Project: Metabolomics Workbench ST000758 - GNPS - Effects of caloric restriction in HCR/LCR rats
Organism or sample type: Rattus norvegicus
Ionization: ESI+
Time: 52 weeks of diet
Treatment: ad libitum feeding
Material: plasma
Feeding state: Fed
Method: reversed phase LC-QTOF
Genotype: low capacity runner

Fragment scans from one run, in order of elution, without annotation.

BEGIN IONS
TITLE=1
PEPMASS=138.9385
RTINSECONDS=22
80.948 871
93.044 117
96.923 113
121.037 126
138.940 999
END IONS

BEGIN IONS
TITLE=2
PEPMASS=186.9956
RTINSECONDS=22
104.993 999
112.896 141
186.995 284
END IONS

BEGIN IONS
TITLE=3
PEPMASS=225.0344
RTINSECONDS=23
69.075 46
82.946 275
96.921 99
104.953 169
104.992 999
112.896 905
112.910 165
135.004 266
164.945 47
164.970 71
165.015 188
165.029 71
165.060 94
166.948 71
207.148 185
225.034 261
END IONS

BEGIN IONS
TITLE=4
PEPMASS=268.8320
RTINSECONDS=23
104.993 748
112.896 480
186.995 999
268.833 82
END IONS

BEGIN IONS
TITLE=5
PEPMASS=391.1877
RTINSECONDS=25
112.896 252
136.940 52
149.023 39
210.873 28
226.984 15
292.876 381
391.189 999
END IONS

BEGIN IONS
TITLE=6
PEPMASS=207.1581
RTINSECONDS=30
57.035 52
59.051 58
59.054 99
73.067 999
79.057 51
131.109 203
133.098 40
144.931 56
147.088 56
151.074 57
151.095 71
189.140 64
207.155 720
END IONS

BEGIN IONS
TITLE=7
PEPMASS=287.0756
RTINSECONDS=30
78.958 125
122.924 78
122.965 117
138.062 110
143.085 112
151.084 86
197.113 99
209.136 68
211.186 68
227.114 335
240.092 109
255.109 299
269.125 77
269.155 384
269.189 173
270.190 307
270.289 269
287.072 999
END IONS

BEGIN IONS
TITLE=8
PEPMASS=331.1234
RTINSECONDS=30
104.994 964
139.112 66
150.028 68
150.138 54
155.106 52
162.136 56
171.101 88
172.108 115
174.120 55
213.157 68
242.198 90
260.210 75
271.105 999
277.213 77
278.219 408
295.225 108
296.230 416
331.124 811
END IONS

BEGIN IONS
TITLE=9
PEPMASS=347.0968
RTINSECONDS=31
120.967 999
287.076 792
311.204 41
329.214 51
347.099 453
END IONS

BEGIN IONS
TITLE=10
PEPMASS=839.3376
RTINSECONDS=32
425.136 559
453.167 999
839.338 130
END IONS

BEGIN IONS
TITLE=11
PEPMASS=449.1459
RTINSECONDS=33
112.898 88
119.091 105
133.065 744
134.069 280
280.127 139
297.133 864
298.135 999
337.023 488
367.220 75
389.130 104
389.158 285
393.082 951
413.144 44
413.165 133
431.248 73
432.205 662
432.241 55
449.148 960
END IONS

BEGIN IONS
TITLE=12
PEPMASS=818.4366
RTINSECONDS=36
119.086 106
281.138 58
387.180 265
404.205 152
415.211 999
432.237 503
END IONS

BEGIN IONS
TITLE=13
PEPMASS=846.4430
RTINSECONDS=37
119.086 122
135.081 41
281.139 90
415.210 999
432.237 409
846.439 155
END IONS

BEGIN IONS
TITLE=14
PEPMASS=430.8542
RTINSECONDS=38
105.074 99
115.051 62
119.086 545
133.066 999
135.080 146
279.124 162
297.132 654
371.163 299
413.196 157
413.307 158
414.194 158
415.204 178
427.145 160
END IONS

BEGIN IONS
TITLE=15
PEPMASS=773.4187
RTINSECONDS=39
437.193 186
453.167 999
455.169 62
END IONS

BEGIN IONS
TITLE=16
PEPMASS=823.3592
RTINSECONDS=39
409.162 95
437.194 999
453.169 179
454.176 49
823.371 250
END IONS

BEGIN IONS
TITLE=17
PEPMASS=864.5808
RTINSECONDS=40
119.086 121
281.136 54
282.144 68
297.135 132
415.211 999
416.215 454
417.215 487
432.234 588
433.198 67
433.239 215
449.179 68
449.245 77
450.185 103
450.326 154
453.167 151
453.189 52
454.154 103
455.174 103
END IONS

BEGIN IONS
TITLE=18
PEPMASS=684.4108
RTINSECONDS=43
154.124 79
270.207 999
415.212 85
437.191 48
666.388 56
684.401 150
END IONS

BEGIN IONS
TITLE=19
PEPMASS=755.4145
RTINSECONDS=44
119.084 49
341.211 119
415.210 134
416.214 224
417.217 224
418.221 97
432.240 44
433.242 79
434.234 43
435.236 45
437.192 999
453.163 90
END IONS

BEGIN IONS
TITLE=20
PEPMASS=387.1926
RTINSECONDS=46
175.015 427
231.079 64
275.067 105
313.118 78
314.122 353
331.130 999
370.185 415
387.192 911
END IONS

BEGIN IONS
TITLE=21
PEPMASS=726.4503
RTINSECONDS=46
119.086 113
277.218 45
281.140 64
295.226 141
415.211 999
432.236 257
726.450 78
END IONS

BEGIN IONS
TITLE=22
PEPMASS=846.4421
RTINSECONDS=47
119.086 102
281.139 75
415.211 999
432.238 250
846.440 102
END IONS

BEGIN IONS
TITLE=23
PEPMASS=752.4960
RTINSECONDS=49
119.086 109
281.138 67
415.211 999
432.238 192
END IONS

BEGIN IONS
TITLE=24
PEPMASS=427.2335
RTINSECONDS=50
59.063 297
187.163 16
349.199 52
365.212 61
367.205 15
367.229 38
409.223 24
410.307 16
427.238 999
END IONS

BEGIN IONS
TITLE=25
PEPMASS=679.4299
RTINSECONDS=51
341.177 687
359.193 999
437.187 150
449.144 83
453.168 273
453.185 60
661.408 202
661.436 58
679.433 662
END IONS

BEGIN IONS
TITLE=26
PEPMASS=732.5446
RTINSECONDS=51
117.091 33
175.133 39
184.076 20
228.192 25
233.177 26
317.214 36
318.213 40
349.254 21
369.184 53
386.204 28
415.208 98
416.214 28
432.238 24
437.196 208
438.198 266
454.181 23
715.523 133
732.547 999
END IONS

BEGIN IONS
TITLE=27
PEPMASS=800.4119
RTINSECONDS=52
119.086 96
281.138 59
313.119 110
369.182 532
386.209 265
415.211 999
432.239 256
453.167 66
454.170 52
800.413 234
END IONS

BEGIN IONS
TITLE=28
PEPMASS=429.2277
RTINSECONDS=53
59.062 82
119.085 771
119.105 43
133.102 702
149.099 144
257.057 63
298.158 102
313.117 558
313.132 208
331.122 143
351.237 110
369.180 999
383.343 77
411.292 199
END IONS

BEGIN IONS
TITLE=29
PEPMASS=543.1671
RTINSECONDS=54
184.075 58
414.057 24
470.122 126
487.104 535
526.184 215
543.166 999
END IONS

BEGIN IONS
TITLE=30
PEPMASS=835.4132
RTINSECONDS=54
421.217 999
437.193 722
453.166 90
835.411 748
END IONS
